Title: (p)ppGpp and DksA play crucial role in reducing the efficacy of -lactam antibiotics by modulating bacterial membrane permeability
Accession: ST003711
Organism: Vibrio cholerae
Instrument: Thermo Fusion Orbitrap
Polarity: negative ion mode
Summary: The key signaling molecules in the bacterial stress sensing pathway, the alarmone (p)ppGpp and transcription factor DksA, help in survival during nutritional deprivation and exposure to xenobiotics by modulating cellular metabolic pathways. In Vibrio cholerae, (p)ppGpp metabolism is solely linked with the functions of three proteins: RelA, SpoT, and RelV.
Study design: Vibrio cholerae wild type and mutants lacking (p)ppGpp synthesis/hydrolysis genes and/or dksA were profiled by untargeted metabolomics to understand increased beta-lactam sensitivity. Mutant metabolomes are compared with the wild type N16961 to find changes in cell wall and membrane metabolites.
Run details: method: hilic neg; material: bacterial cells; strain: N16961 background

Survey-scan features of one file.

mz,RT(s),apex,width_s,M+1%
530.7924,1183,4.9e3,66,-
154.9472,1184,7.6e3,43,-
458.7998,1184,7.4e3,98,-
404.9524,1184,6.9e3,21,-
384.8835,1184,6.0e3,28,-
189.0894,1184,5.5e3,55,-
360.9324,1184,4.8e3,14,-
180.8400,1186,7.8e3,90,-
120.0565,1186,7.1e3,50,-
115.0763,1188,4.4e4,39,-
459.3272,1188,2.2e4,14,33
135.8947,1188,1.0e4,108,-
409.3115,1188,6.4e3,16,-
470.7899,1188,5.3e3,51,-
173.9574,1188,5.0e3,23,-
622.7495,1188,4.7e3,71,-
519.3484,1190,7.1e3,14,-
296.8825,1191,2.1e4,87,-
408.7710,1191,1.2e4,89,-
171.0674,1191,6.2e3,9,-
566.7695,1191,5.3e3,53,-
604.7251,1191,4.6e3,44,-
99.0198,1191,4.6e3,44,-
254.8908,1193,8.8e3,99,-
460.7972,1193,6.3e3,101,-
522.7795,1193,5.1e3,152,-
640.7200,1193,4.7e3,41,-
196.9943,1195,1.5e4,92,-
156.0012,1195,9.1e3,248,-
336.8365,1195,7.5e3,66,-
416.8413,1195,6.3e3,73,-
262.9553,1195,5.0e3,14,-
506.8054,1197,8.3e3,78,-
410.8262,1197,5.8e3,66,-
434.7947,1197,4.8e3,39,-
362.8201,1199,9.7e3,87,-
211.1340,1199,5.1e3,16,-
542.7251,1199,5.0e3,27,-
252.8926,1200,3.2e4,78,-
582.6781,1200,5.3e3,76,-
328.8174,1202,1.5e4,113,-
432.8155,1202,8.7e3,64,-
490.7741,1202,7.0e3,83,-
114.9801,1204,3.8e4,34,-
452.8182,1204,6.0e3,16,-
134.9444,1204,5.6e3,12,-
492.7718,1204,5.4e3,37,-
616.6753,1204,4.6e3,43,-
160.9493,1206,2.0e4,87,-
334.8384,1206,1.7e4,87,-
370.8151,1206,1.5e4,98,-
444.8232,1206,6.7e3,73,-
466.7295,1206,6.4e3,55,-
508.7456,1206,6.2e3,62,-
544.7224,1206,5.7e3,89,-
352.8677,1206,5.7e3,114,-
171.0674,1206,5.4e3,11,-
256.8821,1207,9.1e3,101,-
396.8388,1207,6.8e3,64,-
156.0050,1207,5.3e3,90,-
195.0775,1207,4.6e3,76,-
134.9255,1209,3.0e4,46,-
136.8916,1209,2.6e4,115,-
408.8284,1209,1.1e4,80,-
312.8488,1209,8.3e3,76,-
526.7689,1209,8.1e3,87,-
482.7609,1209,7.1e3,90,-
372.8127,1211,9.7e3,87,-
132.0202,1211,4.8e3,14,-
614.6776,1211,4.8e3,16,-
344.9313,1211,4.6e3,14,-
272.8562,1213,1.9e4,119,-
318.8644,1213,9.8e3,83,-
410.7687,1213,8.3e3,89,-
588.7513,1213,6.6e3,64,-
225.1860,1213,5.9e3,98,-
326.1108,1213,5.6e3,121,-
378.8856,1213,5.5e3,85,-
118.9181,1213,4.8e3,71,-
270.8588,1214,4.3e4,129,-
94.9804,1214,1.9e4,147,-
78.9187,1214,6.3e3,228,-
236.8613,1216,4.0e4,78,-
328.8228,1216,1.3e4,80,-
348.7863,1216,8.9e3,110,-
622.7493,1216,5.7e3,21,-
360.7394,1216,4.7e3,16,-
346.2965,1218,1.1e4,7,-
524.7717,1218,8.1e3,60,-
498.7349,1218,7.3e3,103,-
566.7043,1218,6.9e3,51,-
418.7814,1218,6.1e3,140,-
214.8714,1218,6.0e3,64,-
132.9000,1218,5.3e3,106,-
424.8023,1220,1.1e4,90,-
468.7922,1220,7.9e3,96,-
500.7328,1220,7.6e3,25,-
476.6877,1220,6.5e3,73,-
136.9414,1220,5.4e3,66,-
576.6580,1220,4.9e3,39,-
